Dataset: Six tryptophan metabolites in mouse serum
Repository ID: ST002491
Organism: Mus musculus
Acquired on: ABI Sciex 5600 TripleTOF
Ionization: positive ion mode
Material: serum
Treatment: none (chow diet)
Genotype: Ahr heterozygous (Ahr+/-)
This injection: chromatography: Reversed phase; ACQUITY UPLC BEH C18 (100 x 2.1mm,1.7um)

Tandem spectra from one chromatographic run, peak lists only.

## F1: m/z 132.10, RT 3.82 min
strong (>30%): 90.9034
medium (5-30%): 55.9344 62.9299 71.9290 72.9359 73.9362 86.0971 89.9447 90.0665 113.9666 117.0614
weak (<5%): 90.9413 113.9553

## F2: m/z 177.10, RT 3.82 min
strong (>30%): 55.9346 72.9359 89.9428 117.9357 135.9301 149.0217 158.9607
medium (5-30%): 51.0314 65.0359 73.9411 91.0477 91.0544 93.0347 121.0278 131.0685 148.8967

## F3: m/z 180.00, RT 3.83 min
strong (>30%): 120.9510

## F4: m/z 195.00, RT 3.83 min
strong (>30%): 107.0723 133.0711 163.0727
medium (5-30%): 73.9393 136.0470 165.0730 177.1158

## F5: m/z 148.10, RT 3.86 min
strong (>30%): 62.9352 130.0248 130.0363
medium (5-30%): 61.9304

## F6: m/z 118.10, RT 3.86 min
strong (>30%): 58.0650 59.0716 72.9359
medium (5-30%): 55.9352 71.9295 72.0797 89.9406
weak (<5%): 55.0544

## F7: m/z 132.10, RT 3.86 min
strong (>30%): 72.9345 90.9025 90.9407
medium (5-30%): 55.9328 71.9281 73.9376 89.9397 113.9579 117.0557

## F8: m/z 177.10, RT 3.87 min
strong (>30%): 55.9332 72.9355 96.9617 121.0265 149.0227
medium (5-30%): 65.0337 94.9027 117.9347 135.9256 158.9594 159.0765 160.0729

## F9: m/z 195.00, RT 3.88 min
strong (>30%): 135.0412 149.1120 153.9125
medium (5-30%): 136.0424

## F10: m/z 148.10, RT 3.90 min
strong (>30%): 61.9294 102.9586 132.0815

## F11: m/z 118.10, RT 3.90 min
strong (>30%): 58.0648 59.0723 72.9362
medium (5-30%): 55.9339 71.9288 72.0816 76.9320 89.9380

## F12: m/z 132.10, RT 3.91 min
strong (>30%): 90.9023
medium (5-30%): 55.9356 62.9292 71.9309 72.9363 86.0938 113.9509

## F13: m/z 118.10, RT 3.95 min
strong (>30%): 58.0645 59.0726 72.9368
medium (5-30%): 55.9345 71.9275 72.0822 89.9381
weak (<5%): 76.9332

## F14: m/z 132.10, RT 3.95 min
strong (>30%): 72.9348 90.9016
medium (5-30%): 55.9336 62.9276 71.9274 73.9359 86.0932 117.0539
weak (<5%): 113.9584

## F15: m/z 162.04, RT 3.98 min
strong (>30%): 73.0277
medium (5-30%): 70.0656 82.0131 98.9645 99.9693 116.0678 116.0758 144.0470
weak (<5%): 57.0336 132.0798 134.0631

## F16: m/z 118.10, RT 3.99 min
strong (>30%): 58.0647 59.0724 72.9368
medium (5-30%): 55.9328 71.9288 72.0793 89.9395

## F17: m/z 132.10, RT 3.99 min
strong (>30%): 86.0958 90.9039
medium (5-30%): 55.9324 55.9379 56.9361 62.9370 72.9348 73.9360 89.9387 90.9401 113.9630 117.0577
weak (<5%): 69.0713 72.9424

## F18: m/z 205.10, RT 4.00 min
strong (>30%): 118.0636 146.0605 188.0705
medium (5-30%): 77.0402 84.0117 91.0558 115.0544 117.0562 130.0645 132.0785 142.0618 143.0735 144.0801 145.9234 149.0152 159.0874 163.9592 170.0599 191.9641
weak (<5%): 127.0566

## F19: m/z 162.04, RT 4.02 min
strong (>30%): 73.0277 116.0696
medium (5-30%): 55.9337 56.9425 58.9388 70.0649 82.0118 116.0478 131.9484 145.0423

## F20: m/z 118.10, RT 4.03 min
strong (>30%): 58.0648 72.9362
medium (5-30%): 55.9335 59.0725 59.0824 71.9287 72.0772 89.9382 91.0562

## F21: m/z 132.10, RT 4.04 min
strong (>30%): 90.9028
medium (5-30%): 55.9335 62.9284 71.9313 72.9367 73.9371 86.0963 113.9544

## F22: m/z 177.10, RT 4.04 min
strong (>30%): 55.9336 72.9333 91.0533 94.8980 115.0584 121.0380 149.0233 158.9599 159.0823 160.0797
medium (5-30%): 65.0372 93.0351 96.9649 117.9375 121.0668 131.0864 135.9212

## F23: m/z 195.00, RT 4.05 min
strong (>30%): 77.0338 120.0423 121.0602 121.0826 133.0741 149.0766 163.0794 177.0954
medium (5-30%): 83.0493 93.0691 120.0763 178.0857

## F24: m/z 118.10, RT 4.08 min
strong (>30%): 58.0648 72.9367
medium (5-30%): 55.9341 59.0727 71.9281 72.0790 89.9399
weak (<5%): 76.9300

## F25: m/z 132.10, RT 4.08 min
strong (>30%): 90.9027
medium (5-30%): 55.9331 62.9274 71.9296 72.9363 73.9398 113.9566

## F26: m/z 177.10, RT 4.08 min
strong (>30%): 55.9340 72.9360 96.9603 117.9306 130.9202 149.0217 149.0398
medium (5-30%): 65.0332 65.0417 71.0610 71.9305 91.0519 94.8999 121.0435 121.0769 135.9286 177.0982

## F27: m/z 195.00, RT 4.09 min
strong (>30%): 121.0802 133.0763 149.0748
medium (5-30%): 65.0395 91.0559 94.0697 120.0533 132.0685 177.0715 177.0916
weak (<5%): 125.0629 136.0455

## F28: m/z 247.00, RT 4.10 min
strong (>30%): 172.8625 205.9128 229.0416
medium (5-30%): 127.0391 192.9592 205.9425 229.0965

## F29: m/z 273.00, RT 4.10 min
strong (>30%): 107.0432

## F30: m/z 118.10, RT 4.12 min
strong (>30%): 58.0650 59.0730 72.9372
medium (5-30%): 55.9332 71.9281 89.9373
weak (<5%): 76.9330

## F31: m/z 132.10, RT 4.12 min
strong (>30%): 72.9362 90.9027
medium (5-30%): 55.9345 62.9283 71.9277 73.9361 90.9401
weak (<5%): 113.9597

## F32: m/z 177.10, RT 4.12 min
strong (>30%): 55.9334 149.0245 149.0738
medium (5-30%): 65.0369 65.0490 72.9385 94.0705 94.9004 96.9600 117.9361 121.0779 131.0789 135.9226 149.1033 158.9509 177.0988

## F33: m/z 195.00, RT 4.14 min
strong (>30%): 121.0801 149.0753
medium (5-30%): 93.0625 94.0692 167.0855 177.0704

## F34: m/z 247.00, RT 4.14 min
strong (>30%): 229.0430 229.1387
medium (5-30%): 174.0845

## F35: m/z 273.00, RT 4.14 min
strong (>30%): 210.8740

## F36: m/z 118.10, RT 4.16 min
strong (>30%): 58.0643 72.9366
medium (5-30%): 55.9331 59.0719 71.9278 89.9406

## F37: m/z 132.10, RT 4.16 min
strong (>30%): 90.9024
medium (5-30%): 55.9325 56.9322 62.9278 71.9282 72.9346 73.9370 89.9389 90.9414 113.9565

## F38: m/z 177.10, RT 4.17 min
strong (>30%): 149.0758
medium (5-30%): 94.0680 121.0809 145.0343 149.0243 167.0885
weak (<5%): 65.0383 72.9370

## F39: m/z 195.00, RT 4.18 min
strong (>30%): 121.0802 149.0753
medium (5-30%): 93.0634 94.0698 167.0867 177.0704

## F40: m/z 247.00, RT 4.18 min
strong (>30%): 205.9898 229.0418 246.9980
medium (5-30%): 130.0710 146.0529 172.8522

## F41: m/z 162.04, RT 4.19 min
strong (>30%): 73.0282 116.0673
medium (5-30%): 58.9420 70.0663 82.0150 98.9675 107.0467 134.0703 144.0443
weak (<5%): 144.0756

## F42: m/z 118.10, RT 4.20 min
strong (>30%): 58.0641 72.9366
medium (5-30%): 55.9341 59.0718 71.9289 76.9292 89.9398

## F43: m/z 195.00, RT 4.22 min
strong (>30%): 149.0754
medium (5-30%): 93.0636 94.0692 121.0800 177.0691
weak (<5%): 167.0856

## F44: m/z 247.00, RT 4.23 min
strong (>30%): 167.0639 193.0903 211.0607 229.0400 229.0613 229.0751

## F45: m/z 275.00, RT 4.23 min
strong (>30%): 238.9989

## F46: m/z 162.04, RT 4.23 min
strong (>30%): 73.0272 116.0699
medium (5-30%): 70.0633 82.0124 85.0290 99.9727 103.0386
weak (<5%): 77.0377

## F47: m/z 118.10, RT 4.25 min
strong (>30%): 58.0648 72.9365
medium (5-30%): 55.9341 59.0732 71.9292 72.0783 89.9390

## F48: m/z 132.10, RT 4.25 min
strong (>30%): 72.9365 90.9020
medium (5-30%): 55.9332 62.9272 68.0596 71.9286 73.9362 86.0936 89.9352 103.9485 113.9607

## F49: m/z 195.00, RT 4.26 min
strong (>30%): 149.0749
medium (5-30%): 94.0698 121.0795 177.0700

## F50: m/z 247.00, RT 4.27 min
strong (>30%): 219.1091 229.0679
medium (5-30%): 210.8732 211.0555

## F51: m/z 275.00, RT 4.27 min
strong (>30%): 186.9669
